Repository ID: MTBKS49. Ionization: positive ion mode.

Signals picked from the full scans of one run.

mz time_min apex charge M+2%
671.271 12.86 4.3e1 - -
687.274 12.86 3.1e1 - -
408.264 12.87 9.9e1 - -
478.709 12.87 5.9e1 - -
811.344 12.87 4.2e1 - -
410.273 12.87 3.9e1 - -
689.280 12.88 3.8e1 - -
223.985 12.88 3.5e1 - -
557.381 12.89 6.7e1 - -
391.281 12.89 4.4e1 - -
383.671 12.89 3.5e1 - -
705.276 12.90 3.3e1 1 -
638.273 12.90 3.1e1 - -
671.275 12.90 3.7e1 - -
645.428 12.90 3.0e1 - -
637.272 12.92 3.7e1 - -
726.448 12.93 7.0e1 - -
469.280 12.94 9.8e1 - -
656.286 12.94 9.0e1 - -
547.367 12.94 6.7e1 1 -
297.075 12.94 3.6e1 - -
672.276 12.94 3.2e1 - -
140.996 12.95 7.6e1 - -
432.193 12.95 4.1e1 - -
408.264 12.96 1.0e2 - -
727.454 12.96 4.2e1 - -
581.404 12.96 3.0e1 - -
726.440 12.96 6.3e1 - -
655.290 12.97 1.1e2 - -
177.056 12.97 5.3e1 - -
621.272 12.97 4.9e1 - -
631.393 12.97 3.8e1 - -
383.167 12.98 8.5e1 - -
142.988 12.98 3.2e1 - -
640.290 12.99 7.9e1 - -
659.289 12.99 3.4e1 - -
613.414 13.00 7.9e1 - -
432.200 13.00 3.9e1 - -
407.259 13.00 3.7e1 - -
383.667 13.01 3.8e1 - -
223.988 13.01 3.7e1 - -
463.300 13.01 3.5e1 - -
100.960 13.01 3.7e1 - -
743.483 13.01 3.0e1 - -
141.985 13.02 3.1e1 - -
145.956 13.04 7.7e1 - -
673.287 13.04 7.7e1 - -
621.271 13.05 4.1e1 - -
623.283 13.05 3.8e1 - -
182.961 13.06 1.2e2 1 -
114.958 13.06 3.5e1 - -
616.412 13.06 3.5e1 - -
634.432 13.06 3.1e1 - -
671.278 13.06 4.1e1 - -
142.992 13.07 3.7e1 - -
113.015 13.07 3.4e1 - -
245.878 13.08 4.7e1 - -
616.421 13.09 3.7e1 - -
597.400 13.09 3.2e1 - -
183.964 13.10 3.1e1 - -
599.414 13.11 3.6e1 - -
572.472 13.11 3.2e1 - -
672.277 13.12 3.8e1 - -
675.275 13.12 3.3e1 - -
142.988 13.12 4.2e1 - -
284.912 13.12 3.4e1 - -
530.358 13.13 3.4e1 - -
597.413 13.13 3.1e1 - -
102.128 13.14 3.5e1 - -
632.405 13.14 3.3e1 - -
547.369 13.15 5.0e1 - -
383.163 13.15 3.8e1 - -
354.271 13.16 8.6e1 1 -
335.255 13.16 3.8e1 - -
731.402 13.16 3.1e1 - -
261.221 13.17 4.2e1 - -
335.149 13.17 3.7e1 - -
243.884 13.17 1.1e2 - -
689.282 13.17 9.3e1 - -
409.273 13.17 5.3e1 - -
675.281 13.17 5.0e1 - -
631.397 13.17 3.5e1 - -
634.439 13.17 3.4e1 - -
572.477 13.17 3.3e1 - -
186.981 13.18 5.9e1 - -
113.014 13.18 3.4e1 - -
461.328 13.20 3.1e1 - -
571.465 13.21 6.6e1 - -
141.980 13.21 3.6e1 - -
632.407 13.22 3.0e1 - -
140.996 13.23 7.5e1 - -
261.223 13.23 4.2e1 - -
707.291 13.23 3.8e1 - -
703.270 13.23 3.3e1 - -
633.417 13.23 3.6e1 - -
622.276 13.24 6.8e1 - -
335.258 13.24 4.3e1 - -
671.275 13.25 1.1e2 - -
393.279 13.25 5.5e1 - -
631.408 13.25 4.1e1 - -
